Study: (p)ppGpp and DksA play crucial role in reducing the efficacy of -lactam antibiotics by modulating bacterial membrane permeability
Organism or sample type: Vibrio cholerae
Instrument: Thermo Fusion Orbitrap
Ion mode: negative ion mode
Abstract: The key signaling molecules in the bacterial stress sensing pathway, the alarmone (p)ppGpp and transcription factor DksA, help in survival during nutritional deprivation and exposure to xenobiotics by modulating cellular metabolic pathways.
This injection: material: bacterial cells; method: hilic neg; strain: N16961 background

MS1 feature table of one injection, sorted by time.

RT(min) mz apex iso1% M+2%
17.91 111.0450 5.4e3 - -
17.94 98.0246 4.4e4 - -
17.94 408.9116 1.5e4 - -
17.94 134.9444 6.3e3 - -
17.94 326.1108 6.2e3 - -
17.97 534.8480 5.1e3 - -
18.00 362.8201 1.0e4 - -
18.03 88.0038 8.4e3 - -
18.06 116.9723 4.8e4 - -
18.09 127.0147 9.0e3 - -
18.12 115.0399 4.4e4 - -
18.12 90.0195 5.1e3 - -
18.18 157.0869 4.1e4 - -
18.18 311.1689 1.7e4 - -
18.18 85.0042 1.1e4 - -
18.18 135.0310 5.8e3 - -
18.18 130.0589 5.6e3 - -
18.18 416.8411 4.9e3 - -
18.21 98.0246 4.3e4 - -
18.21 72.9929 2.0e4 - -
18.24 336.7782 5.3e3 - -
18.27 220.1469 3.4e4 - -
18.27 136.9910 7.3e3 - -
18.30 98.9667 4.3e4 - -
18.30 141.0304 4.8e3 - -
18.33 134.0471 3.9e4 - -
18.33 141.0556 6.6e3 - -
18.33 140.0352 5.1e3 - -
18.36 116.9723 4.9e4 - -
18.36 134.8945 3.1e4 - -
18.36 127.0011 3.0e4 - -
18.36 103.0035 7.8e3 - -
18.36 132.0301 6.4e3 - -
18.38 143.0712 4.2e4 - -
18.38 264.8429 9.6e3 - -
18.38 176.9359 5.5e3 - -
18.38 662.7672 5.4e3 - -
18.41 330.8982 6.0e3 - -
18.41 167.0713 5.0e3 - -
18.44 139.0511 4.7e3 - -
18.47 116.9723 5.0e4 - -
18.47 98.9667 4.6e4 - -
18.50 148.0614 7.8e3 - -
18.56 116.9723 5.2e4 - -
18.65 134.8945 3.6e4 - -
18.68 83.0249 3.2e4 - -
18.71 129.0556 4.2e4 - -
18.71 199.1340 1.2e4 - -
18.71 468.8678 5.6e3 - -
18.77 115.0399 4.9e4 - -
18.80 124.0402 1.4e4 - -
18.80 102.0195 1.3e4 - -
18.83 116.0351 1.7e4 - -
18.83 113.0242 1.1e4 - -
18.83 362.9381 7.5e3 - -
18.86 116.9723 4.7e4 - -
18.86 378.8647 6.1e3 - -
18.86 156.0665 4.8e3 - -
18.89 99.0450 4.7e3 - -
18.89 426.8777 4.7e3 - -
18.94 134.8944 3.4e4 - -
18.94 306.8534 4.8e3 - -
18.97 129.0555 4.5e4 9 -
19.00 117.0555 1.2e4 - -
19.03 352.9451 1.0e4 - -
19.06 129.0556 4.8e4 9 -
19.06 550.7955 4.8e3 - -
19.12 105.0192 3.1e4 - -
19.15 157.0869 4.0e4 - -
19.15 134.0471 3.9e4 - -
19.15 127.0011 3.6e4 - -
19.15 83.0249 3.4e4 - -
19.18 143.0210 5.5e3 - -
19.18 518.6984 5.0e3 - -
19.21 143.0712 4.3e4 - -
19.21 134.8945 3.9e4 - -
19.21 180.8400 8.5e3 - -
19.21 144.0664 6.5e3 - -
19.21 492.8555 5.4e3 - -
19.24 168.9805 1.2e4 - -
19.24 212.9893 8.4e3 - -
19.27 72.0089 6.2e3 - -
19.30 127.0399 7.4e3 - -
19.33 185.0819 7.0e3 - -
19.36 129.0556 4.0e4 - -
19.36 160.9113 3.1e4 - -
19.36 215.0328 6.1e3 - -
19.36 151.0512 6.0e3 - -
19.38 265.1481 4.6e4 - -
19.38 98.0246 4.0e4 - -
19.38 143.0712 3.9e4 - -
19.38 167.8775 2.0e4 - -
19.38 309.1747 9.0e3 - -
19.38 353.2006 8.1e3 - -
19.38 154.9472 7.3e3 - -
19.41 158.9117 2.7e4 - -
19.41 86.0246 1.2e4 - -
19.41 108.0201 8.9e3 - -
19.41 395.1304 8.7e3 - -
19.41 129.0304 6.8e3 - -
19.41 421.2270 5.3e3 - -
19.41 664.7645 5.0e3 - -
19.44 297.2437 1.9e4 21 -
19.44 409.1459 1.4e4 - -
19.44 113.0355 1.2e4 - -
19.44 323.1689 9.7e3 - -
19.44 385.1015 7.3e3 - -
19.47 241.2174 3.4e4 - -
19.47 293.1796 2.8e4 - -
19.47 269.2124 2.3e4 - -
19.47 267.2332 1.6e4 - -
19.47 95.0249 1.3e4 - -
19.47 271.2281 1.1e4 - -
19.47 202.9604 9.1e3 - -
19.47 337.2057 7.4e3 - -
19.47 152.0464 6.5e3 - -
19.47 112.0232 5.6e3 - -
19.47 139.0511 5.0e3 - -
19.47 157.0617 5.0e3 - -
19.47 438.8681 4.9e3 - -
19.47 295.2280 4.8e3 - -
19.50 83.0249 5.6e4 - -
19.50 84.0089 2.6e4 - -
19.50 228.0045 1.2e4 - -
19.50 299.2594 9.6e3 - -
19.50 229.0018 9.2e3 - -
19.50 155.0461 6.9e3 - -
19.50 324.9821 6.8e3 - -
19.50 141.0304 6.0e3 - -
19.53 269.2488 5.2e4 17 -
19.53 222.9681 1.7e4 - -
19.53 125.0355 1.7e4 - -
19.53 137.0355 1.4e4 - -
19.53 264.9610 1.3e4 - -
19.53 240.9164 8.7e3 - -
19.53 157.0519 8.5e3 - -
19.53 297.2800 8.2e3 - -
19.53 164.0716 8.0e3 - -
19.53 123.0198 6.5e3 - -
19.53 85.0293 6.3e3 - -
19.56 109.0406 3.6e4 - -
19.56 352.2131 3.1e4 26 -
19.56 91.0300 2.7e4 - -
19.56 234.1501 2.7e4 - -
19.56 224.1657 2.4e4 - -
19.56 328.1687 2.4e4 - -
19.56 311.2958 1.2e4 - -
19.56 244.9612 9.1e3 - -
19.56 230.9235 8.7e3 - -
19.56 148.0515 8.5e3 - -
19.56 134.0358 8.2e3 - -
19.56 436.8706 7.3e3 - -
19.56 330.1658 7.1e3 - -
19.56 292.1921 6.2e3 - -
19.56 114.9361 5.3e3 - -
19.59 83.0249 5.6e4 - -
19.59 172.9578 3.5e4 - -
19.59 97.0406 1.7e4 - -
19.59 107.0249 1.4e4 - -
19.59 337.3115 1.3e4 - -
19.59 172.0628 1.3e4 - -
19.59 122.0358 1.1e4 - -
19.59 171.0677 1.1e4 - -
19.59 235.1215 8.8e3 - -
19.59 82.0296 8.5e3 - -
19.59 338.8935 7.9e3 - -
19.59 178.0621 5.5e3 - -
19.59 164.0464 5.1e3 - -
19.59 211.1340 4.8e3 - -
19.62 106.0409 4.5e4 - -
19.62 467.2442 1.9e4 - -
19.62 92.0252 1.4e4 - -
19.62 136.0515 1.1e4 - -
19.62 156.0012 9.5e3 - -
19.62 130.0409 8.5e3 - -
19.62 124.0515 7.3e3 - -
19.62 206.1550 7.3e3 - -
19.62 221.1548 6.7e3 - -
19.62 127.0511 5.5e3 - -
19.62 175.0624 4.8e3 - -
19.65 101.0242 4.8e4 - -
19.65 132.0566 1.2e4 - -
19.65 120.0565 9.9e3 - -
19.65 121.0405 6.0e3 - -
19.65 142.0409 5.7e3 - -
19.65 144.0454 5.1e3 - -
19.68 167.9832 1.7e4 - -
19.68 406.9495 1.2e4 - -
19.68 414.3592 1.2e4 - -
19.68 346.9283 1.1e4 - -
19.68 348.9254 1.0e4 - -
19.68 408.9465 7.7e3 - -
19.68 148.0259 7.7e3 - -
19.68 460.9153 7.5e3 - -
19.68 344.9313 6.0e3 - -
19.68 414.8504 5.5e3 - -
19.68 396.9019 5.4e3 - -
19.68 227.9829 5.3e3 - -
19.68 378.8924 5.3e3 - -
19.68 280.9380 5.3e3 - -
19.68 442.9076 5.2e3 - -
19.68 105.0456 5.0e3 - -
19.68 420.9652 5.0e3 - -
19.71 220.9710 3.9e4 - -
19.71 157.1233 3.3e4 - -
19.71 123.9019 1.9e4 - -
19.71 118.0409 1.3e4 - -
19.71 123.0562 9.2e3 - -
19.71 232.9791 7.3e3 - -
19.71 490.7741 6.5e3 - -
19.71 125.8990 6.0e3 - -
19.71 384.8835 6.0e3 - -
19.71 535.3433 5.0e3 - -
19.71 440.9105 5.0e3 - -
19.71 374.9856 4.8e3 - -
19.74 164.0208 9.5e3 - -
19.74 404.9525 6.0e3 - -
19.74 422.9618 6.0e3 - -
19.74 354.8411 5.2e3 - -
19.77 125.9000 8.2e3 - -
19.77 409.3115 6.0e3 - -
19.77 180.0877 5.5e3 - -
19.77 412.8259 4.8e3 - -
19.80 350.8697 1.5e4 - -
19.80 416.8479 7.4e3 - -
19.80 519.3484 6.1e3 - -
19.80 136.9414 5.6e3 - -
19.83 169.8771 2.0e4 - -
19.83 459.3272 1.6e4 42 -
19.83 189.0894 6.2e3 - -
19.83 378.8857 5.0e3 - -
19.86 424.8023 1.4e4 - -
19.89 196.9943 1.5e4 - -
19.89 394.8595 1.4e4 - -
19.89 336.8366 7.0e3 - -
19.92 194.9058 8.8e3 - -
19.92 171.0675 8.1e3 - -
19.92 426.8007 5.6e3 - -
19.92 514.8185 4.8e3 - -
19.95 270.8588 4.4e4 - -
19.95 506.7480 8.0e3 - -
19.95 326.1109 6.3e3 - -
19.98 396.8387 6.4e3 - -
19.98 134.9444 6.2e3 - -
19.98 132.9000 5.9e3 - -
20.01 334.8384 1.9e4 - -
20.01 416.8411 7.4e3 - -
20.01 580.7381 4.9e3 - -
20.04 252.8926 3.1e4 - -
20.04 468.7922 8.1e3 - -
20.04 466.7296 7.2e3 - -
20.04 588.7512 6.4e3 - -
20.04 444.8232 5.6e3 - -
20.04 624.7463 5.6e3 - -
20.04 550.8136 5.6e3 - -
20.04 604.7251 5.5e3 - -
20.04 542.6596 5.5e3 - -
20.06 372.8126 9.8e3 - -
20.06 298.8806 6.2e3 - -
20.09 236.9186 1.8e4 - -
20.09 334.8958 1.3e4 - -
20.09 540.7456 8.1e3 - -
20.09 458.7997 7.7e3 - -
20.09 522.7794 6.2e3 - -
20.09 566.7694 5.7e3 - -
20.09 372.8311 5.3e3 - -
20.09 520.6957 5.1e3 - -
20.12 296.8825 2.1e4 - -
20.12 142.9960 8.8e3 - -
20.12 482.7609 6.7e3 - -
20.12 100.9854 5.4e3 - -
20.12 500.7293 5.2e3 - -
20.15 116.9723 5.1e4 - -
20.15 484.7585 5.6e3 - -
20.18 542.7430 9.2e3 - -
20.18 80.9166 6.9e3 - -
20.21 101.0606 4.7e4 - -
20.21 254.8907 7.6e3 - -
20.21 470.7898 5.7e3 - -
20.24 134.9255 3.4e4 - -
20.24 564.7066 8.2e3 - -
20.24 460.7972 8.0e3 - -
20.24 148.0614 6.0e3 - -
20.24 410.8262 5.6e3 - -
20.24 336.8880 4.8e3 - -
20.27 136.8916 3.4e4 - -
20.27 370.8151 1.8e4 - -
20.27 135.8946 1.1e4 - -
20.27 214.8714 6.6e3 - -
20.27 336.8177 5.3e3 - -
20.27 600.7021 4.9e3 - -
20.30 158.9700 5.4e4 - -
20.30 360.3121 4.6e4 26 -
20.30 344.7913 2.5e4 - -
20.30 326.8252 2.1e4 - -
20.30 272.8562 2.1e4 - -
20.30 310.7939 1.6e4 - -
20.30 432.8155 9.4e3 - -
20.30 346.2964 9.3e3 - -
20.33 368.8358 3.0e4 - -
20.33 444.7658 1.4e4 - -
20.33 262.8456 1.3e4 - -
20.33 328.8229 1.2e4 - -
20.33 408.8283 9.7e3 - -
20.33 426.7940 8.8e3 - -
20.33 524.7716 7.1e3 - -
20.33 298.8617 5.3e3 - -
20.33 244.9612 5.3e3 - -
20.36 312.7915 9.0e3 - -
20.36 159.9922 6.5e3 - -
20.36 444.7478 5.8e3 - -
20.39 408.7710 1.3e4 - -
20.39 544.7223 6.6e3 - -
20.39 542.7250 6.1e3 - -
20.39 604.7253 5.2e3 - -
20.39 466.8702 5.1e3 - -
20.42 402.7559 1.0e4 - -
20.42 318.8644 1.0e4 - -
20.42 508.7458 7.4e3 - -
20.45 94.9804 2.0e4 - -
20.45 302.7807 1.7e4 - -
20.45 498.7349 6.1e3 - -
20.45 492.7718 4.8e3 - -
20.48 158.9700 5.1e4 - -
20.48 129.0919 2.8e4 - -
20.48 310.8513 1.5e4 - -
20.48 304.7782 1.3e4 - -
20.48 330.8148 1.3e4 - -
20.48 136.9225 1.3e4 - -
20.48 582.6779 6.7e3 - -
20.48 566.7044 6.0e3 - -
20.48 580.6807 5.5e3 - -
20.48 158.1266 5.0e3 - -
20.48 560.6311 4.9e3 - -
20.48 160.9682 4.8e3 - -
20.51 236.8613 3.6e4 - -
20.51 228.8481 3.1e4 - -
20.51 160.9493 2.1e4 - -
20.51 428.7916 8.7e3 - -
20.51 520.6957 7.2e3 - -
20.51 542.6597 6.9e3 - -
20.51 540.6623 6.3e3 - -
20.54 272.8381 1.8e4 - -
20.54 348.7679 1.1e4 - -
20.54 288.8041 8.4e3 - -
20.54 384.7839 8.1e3 - -
20.54 386.7814 7.4e3 - -
20.54 476.6882 5.6e3 - -
20.54 380.7087 5.4e3 - -
20.57 346.7887 2.1e4 - -
20.57 392.7971 8.5e3 - -
20.57 410.7686 8.2e3 - -
20.57 446.7452 6.3e3 - -
20.57 504.7041 5.8e3 - -
20.57 582.7352 4.9e3 - -
20.60 230.8403 1.9e4 - -
20.60 116.9594 1.5e4 - -
20.60 212.8741 1.4e4 - -
20.60 238.8594 1.0e4 - -
20.60 274.8355 9.9e3 - -
20.60 484.7010 8.6e3 - -
20.60 468.7270 5.8e3 - -
20.60 312.8436 5.1e3 - -
20.63 114.9801 4.6e4 - -
20.63 246.8143 4.3e4 - -
20.63 442.7684 1.7e4 - -
20.63 400.7578 1.3e4 - -
20.63 230.8453 1.3e4 - -
20.63 294.8200 8.3e3 - -
20.63 312.8488 7.6e3 - -
20.63 348.7863 7.4e3 - -
20.63 446.7634 7.3e3 - -
20.63 460.7140 6.5e3 - -
20.63 458.7165 6.2e3 - -
20.63 592.6308 5.6e3 - -
20.66 159.9652 1.9e4 - -
20.66 90.9357 1.8e4 - -
20.66 328.8174 1.5e4 - -
20.66 232.8374 1.4e4 - -
20.66 372.7944 5.4e3 - -
20.66 574.6638 5.3e3 - -
20.66 88.0038 5.1e3 - -
20.69 516.7010 7.5e3 - -
20.69 108.0215 6.7e3 - -
20.69 134.8660 5.6e3 - -
20.69 418.7813 5.5e3 - -
20.71 169.8771 9.1e3 - -
20.71 460.6565 8.3e3 - -
20.71 438.7502 5.2e3 - -
20.71 618.6548 4.7e3 - -
20.74 220.8873 1.1e4 - -
20.77 250.8091 9.6e3 - -
20.77 482.7036 7.3e3 - -
20.77 558.6334 6.8e3 - -
20.77 420.7786 6.7e3 - -
20.77 518.6806 4.9e3 - -
20.80 212.9573 8.8e3 - -
20.80 74.9617 5.7e3 - -
20.80 510.6014 4.8e3 - -
20.83 134.9255 4.1e4 - -
